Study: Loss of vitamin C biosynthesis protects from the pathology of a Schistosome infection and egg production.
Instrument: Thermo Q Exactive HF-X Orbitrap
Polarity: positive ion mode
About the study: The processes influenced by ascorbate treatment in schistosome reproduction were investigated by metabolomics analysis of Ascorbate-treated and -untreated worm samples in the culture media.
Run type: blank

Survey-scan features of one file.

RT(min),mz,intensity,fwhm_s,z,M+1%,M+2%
8.73,204.134,4.1e5,16,-,-,-
8.73,156.079,3.3e5,18,-,-,-
8.73,156.112,1.9e5,17,-,-,-
8.73,546.238,1.0e5,14,-,-,-
8.73,503.375,6.2e4,12,-,-,-
8.73,187.071,5.8e4,7,-,-,-
8.73,209.153,5.6e4,25,-,-,-
8.73,247.139,5.4e4,11,-,-,-
8.75,232.140,1.0e6,13,1,8,-
8.75,276.154,4.5e5,9,1,9,-
8.75,304.160,4.5e5,20,1,13,-
8.75,144.047,4.3e5,41,-,-,-
8.75,78.956,1.8e5,36,-,-,-
8.75,271.103,1.5e5,28,-,-,-
8.75,160.901,9.6e4,22,-,-,-
8.75,222.054,9.5e4,35,-,-,-
8.75,138.066,7.8e4,15,-,-,-
8.75,198.087,7.1e4,8,-,-,-
8.75,156.064,6.1e4,56,-,-,-
8.75,284.221,4.9e4,18,-,-,-
8.77,267.097,8.4e4,8,-,-,-
8.77,167.033,4.9e4,10,-,-,-
8.79,377.173,6.0e4,9,-,-,-
8.81,112.895,5.1e4,23,-,-,-
8.81,403.178,5.0e4,38,-,-,-
8.83,398.152,1.3e5,8,-,-,-
8.83,239.138,6.0e4,21,-,-,-
8.83,452.319,5.1e4,46,-,-,-
8.85,376.170,3.5e5,10,-,-,-
8.85,80.948,1.2e5,24,-,-,-
8.85,185.092,1.1e5,29,-,-,-
8.85,261.155,1.1e5,7,-,-,-
8.85,663.451,6.2e4,47,-,-,-
8.85,229.117,5.6e4,10,-,-,-
8.85,230.247,5.5e4,47,-,-,-
8.87,124.087,7.5e5,24,-,-,-
8.87,266.114,2.8e5,35,-,-,-
8.87,267.106,1.4e5,25,-,-,-
8.87,125.107,1.2e5,28,-,-,-
8.87,433.191,7.1e4,8,-,-,-
8.87,82.065,6.4e4,37,-,-,-
8.87,300.200,6.4e4,35,-,-,-
8.89,156.073,1.7e5,22,-,-,-
8.89,235.079,7.9e4,14,-,-,-
8.89,223.128,7.1e4,21,-,-,-
8.89,141.065,6.0e4,60,-,-,-
8.89,111.068,5.1e4,12,-,-,-
8.89,166.097,5.0e4,9,-,-,-
8.89,290.145,4.9e4,9,-,-,-
8.91,337.170,8.1e5,14,1,15,-
8.91,257.073,1.3e5,8,-,-,-
8.91,225.042,5.3e4,15,-,-,-
8.93,235.092,9.4e5,10,-,-,-
8.93,217.081,3.4e5,9,1,12,-
8.93,487.212,8.1e4,9,-,-,-
8.93,94.045,5.9e4,14,-,-,-
8.93,183.061,5.9e4,39,-,-,-
8.95,355.010,1.5e5,9,-,-,-
8.95,357.007,1.1e5,12,-,-,-
8.95,248.087,7.4e4,22,-,-,-
8.95,394.191,7.0e4,12,-,-,-
8.95,359.006,6.0e4,7,-,-,-
8.95,103.086,5.9e4,10,-,-,-
8.95,308.090,5.9e4,26,-,-,-
8.95,465.142,5.7e4,21,-,-,-
8.95,216.122,4.9e4,12,-,-,-
8.96,263.106,8.5e4,10,-,-,-
8.96,150.026,5.2e4,32,-,-,-
8.98,350.014,2.6e5,10,-,-,-
8.98,136.096,2.3e5,16,-,-,-
8.98,284.171,1.4e5,24,-,-,-
8.98,111.091,1.2e5,28,-,-,-
8.98,341.217,1.0e5,24,-,-,-
8.98,279.685,1.0e5,10,-,-,-
8.98,167.081,9.9e4,31,-,-,-
8.98,295.148,7.0e4,9,-,-,-
8.98,148.079,6.5e4,21,-,-,-
8.98,145.097,6.3e4,37,-,-,-
8.98,371.996,5.8e4,8,-,-,-
8.98,153.065,4.9e4,7,-,-,-
9.00,170.092,1.4e6,68,-,-,-
9.00,124.087,7.4e5,47,-,-,-
9.00,209.128,4.7e5,23,-,-,-
9.00,376.145,2.8e5,10,-,-,-
9.00,244.092,1.4e5,10,-,-,-
9.00,398.127,1.0e5,9,-,-,-
9.00,227.065,1.0e5,17,-,-,-
9.00,118.065,8.7e4,10,-,-,-
9.00,313.175,8.5e4,10,-,-,-
9.00,367.065,8.5e4,17,-,-,-
9.00,95.062,7.0e4,13,-,-,-
9.00,414.100,6.5e4,14,-,-,-
9.00,241.154,5.0e4,14,-,-,-
9.00,624.233,5.0e4,25,-,-,-
9.02,349.016,1.6e5,8,-,-,-
9.02,181.097,5.2e4,7,-,-,-
9.02,309.164,5.1e4,13,-,-,-
9.04,349.134,9.6e4,10,-,-,-
9.04,140.002,7.3e4,14,-,-,-
9.04,138.055,7.0e4,21,-,-,-
